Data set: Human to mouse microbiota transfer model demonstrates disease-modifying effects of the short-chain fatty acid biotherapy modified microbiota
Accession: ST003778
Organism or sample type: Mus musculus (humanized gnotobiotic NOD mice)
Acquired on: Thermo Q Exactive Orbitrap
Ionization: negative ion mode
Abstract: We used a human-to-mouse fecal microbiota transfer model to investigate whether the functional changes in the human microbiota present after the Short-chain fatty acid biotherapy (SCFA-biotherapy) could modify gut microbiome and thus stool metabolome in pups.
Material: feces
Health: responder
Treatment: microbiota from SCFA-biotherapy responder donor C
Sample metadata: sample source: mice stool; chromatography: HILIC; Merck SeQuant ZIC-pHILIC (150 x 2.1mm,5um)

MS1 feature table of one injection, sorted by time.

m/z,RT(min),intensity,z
144.975,6.28,1.1e6,-
106.041,6.33,4.0e5,-
272.077,6.37,2.5e5,-
94.980,6.39,1.4e6,-
353.049,6.39,3.2e5,-
184.968,6.45,4.0e5,-
282.640,6.47,5.0e5,-
94.980,6.48,1.4e6,-
282.138,6.57,1.3e6,-
290.136,6.59,8.5e5,2
87.045,6.59,6.9e5,-
482.252,6.60,2.5e5,-
94.980,6.63,1.4e6,-
166.957,6.63,3.1e5,-
122.967,6.65,4.6e5,-
116.072,6.71,2.4e5,-
289.111,6.73,3.2e5,-
424.246,6.79,4.4e5,-
256.065,6.79,3.9e5,-
131.071,6.80,8.3e5,-
94.980,6.85,1.4e6,-
324.634,6.88,2.4e5,-
188.939,6.91,4.2e5,-
304.117,7.00,4.5e5,-
87.045,7.03,8.1e5,-
108.996,7.12,4.6e5,-
135.971,7.17,9.3e5,-
284.267,7.20,3.8e5,-
283.179,7.22,3.8e5,-
172.061,7.22,3.4e5,-
94.980,7.23,1.7e6,-
239.565,7.23,2.6e5,-
283.120,7.25,3.3e5,-
143.108,7.26,8.1e5,-
132.057,7.29,2.7e5,-
161.082,7.32,3.0e5,-
283.114,7.34,3.3e5,-
132.868,7.38,2.4e5,-
281.129,7.40,7.3e5,-
605.405,7.41,6.6e5,1
157.123,7.41,4.5e5,-
239.140,7.41,3.6e5,-
177.092,7.41,2.8e5,-
207.012,7.44,7.1e5,-
255.066,7.44,6.0e5,-
154.981,7.44,4.7e5,-
94.980,7.46,1.6e6,-
227.201,7.46,1.6e6,1
109.041,7.46,9.5e5,-
409.176,7.46,6.6e5,-
299.056,7.46,6.2e5,-
315.098,7.46,5.5e5,-
221.012,7.46,5.1e5,-
199.170,7.46,5.0e5,-
163.062,7.46,4.5e5,-
129.092,7.46,3.6e5,-
243.051,7.46,3.6e5,-
136.051,7.46,3.1e5,-
489.303,7.46,2.3e5,-
185.082,7.46,2.3e5,-
376.997,7.47,1.1e6,-
298.133,7.47,6.6e5,-
248.093,7.47,3.5e5,-
164.035,7.47,2.4e5,-
134.865,7.47,2.3e5,-
116.934,7.49,1.7e6,-
569.301,7.49,7.0e5,-
381.191,7.49,6.2e5,-
130.931,7.49,5.6e5,-
498.289,7.49,5.0e5,-
499.304,7.49,3.6e5,-
91.022,7.49,3.6e5,-
330.203,7.49,3.5e5,-
194.997,7.49,3.2e5,-
161.045,7.49,2.9e5,-
288.619,7.50,2.3e6,2
485.220,7.50,6.3e5,-
294.148,7.50,6.1e5,-
307.127,7.50,5.4e5,-
253.108,7.50,4.6e5,-
229.155,7.50,4.4e5,-
157.051,7.50,4.1e5,-
238.044,7.50,4.0e5,-
611.255,7.52,1.4e6,1
301.144,7.52,1.1e6,-
235.619,7.52,1.1e6,-
199.089,7.52,8.4e5,-
471.241,7.52,8.1e5,-
264.138,7.52,8.0e5,-
317.640,7.52,7.7e5,-
219.602,7.52,6.8e5,-
485.326,7.52,6.0e5,-
249.651,7.52,6.0e5,-
273.171,7.52,5.7e5,-
504.340,7.52,5.1e5,-
207.030,7.52,4.7e5,-
351.072,7.52,4.7e5,-
187.995,7.52,4.2e5,-
399.184,7.52,4.2e5,-
628.324,7.52,4.1e5,-
675.304,7.52,3.1e5,-
304.116,7.53,9.9e5,-
403.098,7.53,6.3e5,-
236.092,7.53,4.8e5,-
257.649,7.53,4.4e5,-
261.135,7.53,4.0e5,-
239.129,7.53,3.5e5,-
316.135,7.55,2.1e6,-
584.356,7.55,1.6e6,1
487.306,7.55,1.3e6,-
170.976,7.55,1.1e6,-
339.104,7.55,4.4e5,-
366.119,7.55,3.6e5,-
580.325,7.56,1.9e6,-
582.340,7.56,1.2e6,-
163.040,7.56,1.0e6,-
465.322,7.56,8.8e5,-
211.018,7.58,1.8e6,-
464.313,7.58,1.3e6,-
365.135,7.59,2.5e6,-
294.601,7.59,2.4e6,-
303.625,7.59,2.2e6,-
207.067,7.59,2.2e6,-
272.136,7.59,2.0e6,-
287.128,7.59,2.0e6,-
581.280,7.59,2.0e6,-
552.268,7.59,1.7e6,-
323.161,7.59,1.5e6,-
384.596,7.59,1.3e6,-
141.019,7.61,2.6e6,-
225.077,7.61,2.4e6,-
231.135,7.61,2.4e6,-
207.086,7.61,2.3e6,-
283.065,7.61,2.2e6,-
222.077,7.61,2.2e6,-
476.278,7.61,2.1e6,-
233.093,7.61,2.0e6,-
322.093,7.61,1.9e6,-
299.128,7.61,1.9e6,-
237.077,7.61,1.9e6,-
592.225,7.61,1.8e6,-
273.098,7.61,1.8e6,-
381.227,7.61,1.7e6,-
379.103,7.61,1.6e6,-
230.103,7.61,1.2e6,-
215.092,7.61,1.2e6,-
127.040,7.63,2.7e6,-
282.097,7.63,2.7e6,-
168.067,7.63,2.7e6,-
334.093,7.63,2.6e6,-
306.098,7.63,2.6e6,-
524.299,7.63,2.5e6,-
265.145,7.63,2.5e6,-
159.030,7.63,2.5e6,-
349.140,7.63,2.4e6,-
376.103,7.63,2.4e6,-
311.077,7.63,2.3e6,-
478.293,7.63,2.3e6,-
169.050,7.63,2.3e6,-
143.035,7.63,2.2e6,-
293.151,7.63,2.2e6,-
295.155,7.63,2.2e6,-
281.066,7.63,2.2e6,-
503.337,7.63,2.2e6,-
194.047,7.63,2.0e6,-
350.124,7.63,2.0e6,-
251.103,7.63,2.0e6,-
377.195,7.63,1.9e6,-
137.024,7.63,1.9e6,-
353.087,7.63,1.9e6,-
277.072,7.63,1.9e6,-
114.056,7.63,1.8e6,-
212.093,7.63,1.8e6,-
348.109,7.63,1.8e6,-
285.111,7.63,1.8e6,-
367.102,7.63,1.7e6,-
364.104,7.63,1.7e6,-
394.114,7.63,1.7e6,-
301.071,7.63,1.7e6,-
226.108,7.63,1.7e6,-
216.078,7.63,1.7e6,-
157.051,7.63,1.7e6,-
276.087,7.63,1.6e6,-
211.081,7.63,1.6e6,-
352.103,7.63,1.6e6,-
101.024,7.63,1.6e6,-
267.087,7.63,1.6e6,-
246.099,7.63,1.6e6,-
217.108,7.63,1.5e6,-
284.078,7.63,1.4e6,-
151.058,7.63,1.4e6,-
320.113,7.63,1.4e6,-
389.164,7.63,1.4e6,-
153.067,7.63,1.4e6,-
941.509,7.63,1.4e6,-
396.129,7.63,1.4e6,-
349.092,7.63,1.4e6,-
126.056,7.63,1.3e6,-
154.062,7.63,1.1e6,-
475.130,7.64,2.8e6,-
427.232,7.64,2.7e6,-
135.045,7.64,2.7e6,-
380.134,7.64,2.7e6,-
195.086,7.64,2.6e6,-
139.040,7.64,2.6e6,-
395.097,7.64,2.6e6,-
337.093,7.64,2.6e6,-
262.072,7.64,2.5e6,-
178.041,7.64,2.5e6,-
339.156,7.64,2.5e6,-
123.045,7.64,2.5e6,-
171.103,7.64,2.5e6,-
409.235,7.64,2.5e6,-
170.082,7.64,2.5e6,-
338.124,7.64,2.4e6,-
355.103,7.64,2.4e6,-
336.109,7.64,2.4e6,-
124.040,7.64,2.4e6,-
180.067,7.64,2.4e6,-
255.088,7.64,2.3e6,-
300.109,7.64,2.3e6,-
197.093,7.64,2.3e6,-
350.088,7.64,2.3e6,-
192.067,7.64,2.3e6,-
182.046,7.64,2.3e6,-
181.098,7.64,2.3e6,-
209.046,7.64,2.3e6,-
353.172,7.64,2.2e6,-
258.098,7.64,2.2e6,-
466.293,7.64,2.2e6,-
225.088,7.64,2.2e6,-
266.103,7.64,2.2e6,-
343.102,7.64,2.1e6,-
165.067,7.64,2.1e6,-
304.083,7.64,2.1e6,-
145.050,7.64,2.1e6,-
154.051,7.64,2.1e6,-
200.093,7.64,2.0e6,-
235.061,7.64,2.0e6,-
202.018,7.64,2.0e6,-
223.109,7.64,2.0e6,-
233.045,7.64,1.9e6,-
393.192,7.64,1.9e6,-
261.088,7.64,1.8e6,-
189.077,7.64,1.8e6,-
260.093,7.64,1.8e6,-
467.167,7.64,1.8e6,-
367.212,7.64,1.8e6,-
366.119,7.64,1.8e6,-
247.082,7.64,1.7e6,-
415.184,7.64,1.7e6,-
421.161,7.64,1.7e6,-
259.097,7.64,1.7e6,-
235.072,7.64,1.7e6,-
377.087,7.64,1.6e6,-
153.056,7.64,1.6e6,-
299.150,7.64,1.6e6,-
351.216,7.64,1.6e6,-
318.098,7.64,1.6e6,-
279.087,7.64,1.6e6,-
201.114,7.64,1.6e6,-
243.127,7.64,1.6e6,-
167.035,7.64,1.6e6,-
382.115,7.64,1.5e6,-
290.068,7.64,1.4e6,-
232.061,7.64,1.4e6,-
183.066,7.64,1.3e6,-
247.039,7.64,1.3e6,-
276.054,7.64,1.2e6,-
362.089,7.64,1.2e6,-
539.250,7.64,1.2e6,-
280.046,7.64,1.1e6,-
204.033,7.66,2.7e6,-
292.083,7.66,2.6e6,-
289.093,7.66,2.6e6,-
266.067,7.66,2.5e6,-
208.061,7.66,2.4e6,-
128.035,7.66,2.4e6,-
247.119,7.66,2.3e6,-
278.103,7.66,2.2e6,-
261.113,7.66,2.2e6,-
547.276,7.66,2.1e6,-
289.166,7.66,1.9e6,-
328.103,7.66,1.9e6,-
155.035,7.66,1.7e6,-
365.087,7.66,1.7e6,-
161.045,7.66,1.6e6,-
244.083,7.66,1.6e6,-
246.044,7.66,1.5e6,-
183.030,7.66,1.4e6,-
236.093,7.66,1.4e6,-
274.039,7.66,1.4e6,-
195.032,7.66,1.3e6,-
309.061,7.66,1.3e6,-
214.108,7.66,1.3e6,-
417.082,7.66,1.2e6,-
298.093,7.66,1.2e6,-
413.113,7.67,2.4e6,-
345.098,7.67,2.4e6,-
176.038,7.67,2.3e6,-
450.224,7.67,2.2e6,-
186.023,7.67,2.2e6,-
255.051,7.67,2.2e6,-
320.078,7.67,2.0e6,-
235.028,7.67,1.8e6,-
200.056,7.67,1.8e6,-
150.056,7.67,1.6e6,-
303.072,7.67,1.5e6,-
249.007,7.67,1.4e6,-
310.129,7.67,1.3e6,-
210.041,7.69,2.7e6,-
241.035,7.69,2.6e6,-
609.145,7.69,2.5e6,-
171.030,7.69,2.2e6,-
405.117,7.69,1.6e6,-
221.012,7.69,1.6e6,-
639.155,7.70,2.3e6,-
429.594,7.70,9.0e5,-
144.066,7.72,2.5e6,-
306.157,7.72,1.4e6,-
293.176,7.72,9.2e5,-
356.099,7.72,5.7e5,-
219.078,7.73,6.3e5,-
339.072,7.73,5.8e5,-
284.113,7.73,5.4e5,-
114.936,7.75,9.0e5,-
194.082,7.75,7.1e5,-
210.992,7.75,5.4e5,-
239.103,7.75,4.8e5,-
116.934,7.75,4.2e5,-
220.073,7.76,2.6e6,-
282.252,7.76,7.1e5,-
353.135,7.76,4.4e5,-
134.037,7.78,9.6e5,-
579.135,7.78,8.3e5,-
166.014,7.78,7.9e5,-
641.234,7.78,4.2e5,-
180.033,7.79,2.2e6,-
249.088,7.79,1.9e6,1
289.062,7.79,1.5e6,-
190.018,7.79,1.1e6,-
459.129,7.79,5.3e5,-
625.295,7.79,4.5e5,-
315.108,7.81,7.5e5,-
363.125,7.81,6.0e5,-
218.067,7.81,5.1e5,-
137.035,7.81,5.1e5,-
173.997,7.81,4.5e5,-
237.077,7.81,2.5e5,-
233.104,7.82,1.2e6,-
256.236,7.82,6.6e5,-
89.024,7.82,3.9e5,-
435.176,7.82,3.4e5,-
364.148,7.82,3.1e5,-
362.088,7.82,2.7e5,-
165.032,7.84,1.4e6,-
245.059,7.84,1.1e6,-
349.002,7.84,8.8e5,-
363.146,7.84,7.0e5,-
513.329,7.84,4.7e5,-
274.093,7.84,4.4e5,-
403.149,7.84,3.9e5,-
226.018,7.84,3.1e5,-
491.125,7.85,2.4e6,1
181.069,7.85,1.0e6,-
165.036,7.85,6.9e5,-
457.368,7.85,6.6e5,-
360.109,7.85,6.3e5,-
254.114,7.85,5.8e5,-
203.035,7.85,5.5e5,-
232.072,7.85,3.1e5,-
256.094,7.85,3.0e5,-
433.125,7.87,6.8e5,-
228.033,7.87,6.4e5,-
183.077,7.87,4.8e5,-
189.056,7.87,4.8e5,-
281.113,7.87,4.1e5,-
204.078,7.87,4.0e5,-
396.102,7.87,4.0e5,-
286.129,7.87,3.4e5,-
299.092,7.88,4.5e5,-
398.074,7.88,4.5e5,-
246.134,7.88,4.1e5,-
384.076,7.88,3.1e5,-
353.196,7.88,2.6e5,-
129.056,7.90,1.8e6,-
253.108,7.90,1.1e6,-
453.101,7.90,7.1e5,-
298.129,7.90,4.9e5,-
283.156,7.90,4.4e5,-
164.071,7.90,4.4e5,-
138.020,7.90,4.2e5,-
168.078,7.90,3.7e5,-
187.038,7.91,8.8e5,-
234.088,7.91,6.8e5,-
221.093,7.91,4.7e5,-
317.086,7.91,4.6e5,-
211.081,7.91,4.6e5,-
267.147,7.91,4.4e5,-
368.100,7.91,3.8e5,-
